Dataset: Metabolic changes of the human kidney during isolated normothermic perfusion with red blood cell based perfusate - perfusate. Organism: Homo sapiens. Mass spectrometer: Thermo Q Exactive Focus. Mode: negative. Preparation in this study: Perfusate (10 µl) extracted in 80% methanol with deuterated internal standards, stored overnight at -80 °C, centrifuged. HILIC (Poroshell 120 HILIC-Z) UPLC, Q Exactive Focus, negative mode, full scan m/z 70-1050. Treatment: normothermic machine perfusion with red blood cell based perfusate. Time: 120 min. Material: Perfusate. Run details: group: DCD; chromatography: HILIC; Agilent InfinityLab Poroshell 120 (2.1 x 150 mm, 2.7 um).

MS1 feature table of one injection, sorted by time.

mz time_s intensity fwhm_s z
119.070 695 4.1e4 2 -
178.905 695 3.9e4 5 -
159.077 695 3.6e4 4 -
232.998 695 3.5e4 10 -
209.030 695 3.2e4 7 -
76.970 695 5.0e4 29 -
314.889 695 1.0e5 2 -
389.049 695 9.9e4 2 -
178.884 695 3.1e4 5 -
234.933 696 1.3e5 3 -
140.986 696 6.0e4 22 -
158.961 696 4.8e4 5 -
194.937 696 3.9e4 2 -
151.040 696 3.6e4 50 -
314.899 696 1.2e5 4 -
386.039 696 1.0e5 3 -
245.015 696 4.4e4 37 -
170.970 696 3.0e4 4 -
370.910 696 5.8e4 4 -
112.955 696 3.1e4 7 -
541.053 696 3.0e4 1 -
294.915 697 9.4e4 5 -
484.024 697 4.1e4 3 -
111.947 697 3.6e4 5 -
122.033 697 3.4e4 7 -
250.144 698 6.4e4 4 -
154.014 698 4.6e4 15 -
115.003 698 7.0e4 8 -
98.974 698 5.5e4 10 -
154.965 698 5.3e4 18 -
274.919 698 4.2e4 2 -
270.908 699 1.3e5 7 -
157.087 699 7.8e4 30 -
162.982 699 7.5e4 258 -
350.750 699 8.5e4 2 -
120.035 699 9.7e4 246 -
465.040 700 1.1e5 4 -
314.889 700 9.4e4 3 -
467.046 701 2.4e5 10 -
394.872 701 1.2e5 3 -
679.123 701 1.1e5 3 -
639.006 701 2.7e5 12 -
276.879 701 1.3e5 5 -
212.912 701 1.3e5 5 -
294.890 701 1.1e5 3 -
89.991 701 6.3e4 6 -
234.975 702 1.8e5 17 -
504.993 702 1.1e5 5 -
118.998 702 8.4e4 5 -
555.342 702 1.6e5 4 -
292.086 702 1.3e5 6 -
86.974 702 2.2e5 11 -
201.025 702 2.0e5 7 -
70.419 702 1.3e5 12 -
412.847 702 1.3e5 4 -
813.963 702 1.1e5 4 -
751.832 703 1.8e5 2 -
585.971 703 9.1e4 4 -
354.927 703 7.6e4 2 -
534.869 703 1.8e5 6 -
111.008 703 1.3e5 5 -
445.034 703 2.5e5 17 -
568.839 703 2.1e5 11 -
149.009 703 1.7e5 14 -
538.857 703 1.6e5 4 -
205.035 703 2.8e5 12 -
348.865 703 1.9e5 6 -
890.776 703 1.6e5 4 -
467.362 703 1.4e5 3 2
819.283 703 1.1e5 6 -
348.105 703 1.1e5 3 -
177.964 704 2.2e5 7 -
820.370 704 1.9e5 8 -
357.910 704 1.6e5 15 -
879.307 704 1.6e5 5 -
802.798 704 1.5e5 11 -
537.873 704 1.1e5 2 -
353.927 704 2.5e5 11 -
202.988 704 2.0e5 3 -
974.272 704 1.4e5 14 -
584.798 704 1.0e5 5 -
801.816 705 2.8e5 8 -
907.850 705 2.0e5 9 -
133.050 705 1.4e5 1 -
350.781 705 1.2e5 3 -
76.979 705 2.7e5 9 -
554.844 705 2.6e5 14 2
935.891 705 1.6e5 14 -
642.824 705 1.4e5 4 -
121.039 706 2.0e5 214 -
450.845 706 2.0e5 9 -
466.862 706 2.5e5 10 -
626.837 706 2.1e5 10 -
643.324 706 1.4e5 7 -
579.795 706 9.5e4 3 -
394.836 707 2.3e5 18 -
624.859 707 2.0e5 8 -
287.081 707 2.0e5 3 -
731.891 707 1.7e5 9 -
813.962 707 1.6e5 3 -
366.982 707 1.4e5 18 -
154.062 707 1.2e5 15 -
284.267 707 1.1e5 4 -
446.027 707 1.6e5 5 -
292.086 707 1.4e5 6 -
889.795 707 2.0e5 9 -
313.355 707 1.9e5 2 -
93.981 707 1.8e5 11 -
584.975 708 2.1e5 2 -
393.877 708 2.1e5 17 -
449.886 708 1.2e5 5 -
76.977 708 1.3e5 4 -
819.871 708 2.1e5 12 -
585.971 709 9.6e4 4 -
640.002 709 1.9e5 15 -
534.870 709 1.5e5 8 -
625.856 709 2.5e5 5 -
615.367 709 1.5e5 3 -
412.847 709 1.4e5 11 -
394.872 709 9.9e4 3 -
403.831 710 2.4e5 13 -
177.964 710 1.8e5 4 -
111.008 710 1.6e5 6 -
813.964 710 1.0e5 4 -
902.749 710 8.7e4 9 -
350.750 710 2.9e5 4 -
570.800 710 1.8e5 11 -
348.865 710 1.0e5 6 -
130.087 710 8.7e4 2 -
350.049 710 1.1e5 2 -
329.029 711 1.5e5 18 -
548.843 711 1.7e5 9 -
116.071 711 1.2e5 6 -
201.412 711 2.2e5 19 -
177.040 711 1.6e5 6 -
731.891 711 1.4e5 4 -
624.858 711 7.9e4 3 -
195.935 712 2.6e5 8 -
284.267 712 1.5e5 4 -
820.370 712 1.1e5 6 -
312.900 712 1.1e5 4 -
109.041 712 7.0e4 3 -
348.816 712 1.2e5 10 -
84.009 712 7.3e4 2 -
118.999 712 7.0e4 2 -
196.914 713 2.7e5 4 -
186.929 713 1.8e5 10 -
161.045 713 1.4e5 5 -
145.098 713 1.2e5 3 -
272.887 713 2.2e5 24 -
130.087 713 1.2e5 5 -
450.845 713 1.6e5 14 -
165.951 714 1.9e5 11 -
252.943 714 1.7e5 4 -
235.922 714 1.2e5 2 -
394.872 714 8.6e4 6 -
143.071 714 7.9e4 3 -
199.957 714 1.4e5 9 -
534.070 714 1.2e5 4 -
465.040 714 1.0e5 9 -
276.879 714 1.3e5 14 -
276.886 714 9.9e4 5 -
294.890 714 9.0e4 3 -
585.971 714 9.7e4 4 -
436.884 714 8.7e4 3 -
129.092 714 7.2e4 5 -
285.397 714 5.5e4 3 -
88.040 715 9.0e4 5 -
79.966 715 6.1e4 6 -
90.027 715 5.3e4 4 -
320.062 715 1.4e5 10 -
270.908 715 1.1e5 4 -
85.029 715 9.4e4 3 -
156.004 715 8.5e4 3 -
312.964 715 6.9e4 3 -
111.000 715 6.6e4 4 -
791.825 715 5.9e4 3 -
378.912 716 8.0e4 8 -
118.999 716 5.6e4 3 -
342.938 716 1.2e5 9 -
466.863 716 7.2e4 5 -
254.370 716 5.3e4 4 -
96.960 716 6.8e4 10 -
87.045 716 5.6e4 4 -
201.025 717 1.4e5 9 -
975.296 717 9.0e4 3 -
176.654 717 9.3e4 2 -
813.963 717 6.7e4 6 -
194.409 717 1.3e5 5 -
160.893 717 9.7e4 4 -
119.069 717 6.6e4 7 -
162.893 718 1.8e5 10 -
162.982 718 7.0e4 3 -
311.352 718 6.7e4 6 -
159.893 718 1.2e5 12 -
302.836 718 6.8e4 2 -
115.003 718 5.8e4 9 -
118.999 719 6.0e4 9 -
196.895 719 5.9e4 3 -
350.744 719 2.0e5 6 -
